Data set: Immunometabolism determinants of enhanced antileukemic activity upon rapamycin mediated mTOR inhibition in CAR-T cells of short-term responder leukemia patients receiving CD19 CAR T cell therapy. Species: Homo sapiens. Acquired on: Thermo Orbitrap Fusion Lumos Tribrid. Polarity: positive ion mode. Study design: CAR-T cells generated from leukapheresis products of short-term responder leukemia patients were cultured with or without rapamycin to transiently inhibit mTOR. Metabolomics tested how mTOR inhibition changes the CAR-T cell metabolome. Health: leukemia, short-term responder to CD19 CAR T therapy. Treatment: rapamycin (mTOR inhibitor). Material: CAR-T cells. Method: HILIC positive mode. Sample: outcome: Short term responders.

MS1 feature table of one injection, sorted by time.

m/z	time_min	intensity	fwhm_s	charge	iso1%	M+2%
81.045	4.64	7.0e5	5	-	-	-
300.290	4.64	2.5e5	18	-	-	-
103.134	4.64	1.2e5	3	-	-	-
140.002	4.64	1.3e5	24	-	-	-
282.279	4.65	3.3e5	18	-	-	-
209.117	4.65	1.1e5	34	-	-	-
144.976	4.66	2.1e5	6	-	-	-
99.055	4.67	7.3e5	21	-	-	-
197.128	4.67	2.1e5	28	-	-	-
127.087	4.69	1.1e6	9	-	-	-
399.251	4.69	2.3e5	41	1	25	-
218.154	4.70	1.3e5	69	-	-	-
254.024	4.70	1.2e5	21	-	-	-
205.170	4.70	1.2e5	9	-	-	-
211.144	4.70	1.1e5	28	-	-	-
103.134	4.72	1.4e5	5	-	-	-
105.954	4.73	6.7e5	29	-	-	-
144.989	4.73	3.1e5	12	-	-	-
194.118	4.73	1.2e5	11	-	-	-
854.568	4.74	1.6e5	15	-	-	-
200.128	4.74	1.5e5	121	-	-	-
139.123	4.75	7.6e5	5	-	-	-
99.055	4.75	7.1e5	4	-	-	-
107.049	4.76	6.7e5	8	-	-	-
113.046	4.76	3.7e5	98	-	-	-
268.999	4.76	1.3e5	5	-	-	-
144.975	4.77	3.0e5	18	-	-	-
231.124	4.77	1.4e5	39	-	-	-
81.045	4.78	7.3e5	8	-	-	-
102.124	4.78	3.0e5	6	-	-	-
297.083	4.78	1.2e5	18	-	-	-
139.123	4.80	7.3e5	8	-	-	-
858.599	4.80	2.8e5	16	-	-	-
262.192	4.80	1.1e5	12	-	-	-
183.102	4.81	1.2e5	19	-	-	-
168.102	4.82	1.2e5	50	-	-	-
99.055	4.83	7.0e5	5	-	-	-
857.587	4.83	1.6e5	12	-	-	-
274.955	4.84	1.9e5	66	-	-	-
81.045	4.86	7.4e5	2	-	-	-
790.574	4.86	2.5e5	11	1	50	-
859.602	4.86	1.7e5	13	-	-	-
230.248	4.86	1.6e5	44	-	-	-
103.955	4.87	1.3e6	12	-	-	-
121.966	4.87	1.3e6	8	-	-	-
706.593	4.87	2.0e5	68	-	-	-
143.082	4.87	2.0e5	76	-	-	-
860.614	4.91	2.4e5	13	1	51	-
863.632	4.91	1.2e5	9	-	-	-
767.577	4.92	6.0e5	13	-	-	-
864.645	4.92	1.8e5	20	-	-	-
429.089	4.92	1.2e5	23	-	-	-
205.170	4.92	1.1e5	8	-	-	-
121.966	4.93	1.1e6	2	-	-	-
820.621	4.93	2.8e5	17	1	47	-
830.569	4.93	2.6e5	13	1	62	-
818.605	4.93	2.2e5	11	1	68	-
388.254	4.93	1.3e5	20	-	-	-
146.987	4.94	1.9e5	39	-	-	-
242.284	4.95	1.3e5	19	-	-	-
129.066	4.96	6.2e5	22	-	-	-
149.071	4.96	1.3e5	32	-	-	-
99.055	4.97	7.1e5	2	-	-	-
127.087	4.97	7.1e5	15	-	-	-
856.584	4.97	2.5e5	13	-	-	-
862.629	4.97	1.5e5	25	-	-	-
103.134	4.97	1.4e5	12	-	-	-
766.574	4.98	1.2e6	13	-	-	-
103.955	4.99	1.5e6	34	-	-	-
144.985	4.99	5.7e5	17	-	-	-
144.988	4.99	5.1e5	13	-	-	-
144.989	4.99	4.4e5	16	-	-	-
185.959	4.99	3.8e5	3	-	-	-
146.983	4.99	2.5e5	11	-	-	-
87.063	4.99	1.4e5	16	-	-	-
99.055	5.02	6.7e5	3	-	-	-
822.637	5.03	1.9e5	17	-	-	-
823.602	5.03	1.8e5	14	-	-	-
165.102	5.03	1.1e5	12	-	-	-
796.621	5.04	1.2e6	17	1	45	-
832.584	5.04	1.0e6	15	1	61	-
114.066	5.04	8.2e5	2	-	-	-
75.100	5.04	5.2e5	63	-	-	-
792.590	5.04	4.9e5	29	1	52	-
390.358	5.05	1.3e5	13	-	-	-
794.605	5.06	1.0e6	18	1	50	-
838.629	5.06	8.7e5	21	-	-	-
129.066	5.06	5.5e5	3	-	-	-
822.599	5.06	3.0e5	18	-	-	-
840.643	5.06	2.5e5	18	-	-	-
496.421	5.06	1.5e5	24	-	-	-
134.096	5.07	1.4e5	59	-	-	-
195.186	5.07	1.3e5	6	-	-	-
121.966	5.09	1.2e6	12	-	-	-
136.112	5.09	1.4e5	55	-	-	-
148.112	5.09	1.4e5	22	-	-	-
432.238	5.10	1.2e5	7	-	-	-
72.081	5.11	1.4e5	9	-	-	-
139.123	5.12	8.0e5	11	1	11	-
99.055	5.12	7.9e5	13	-	-	-
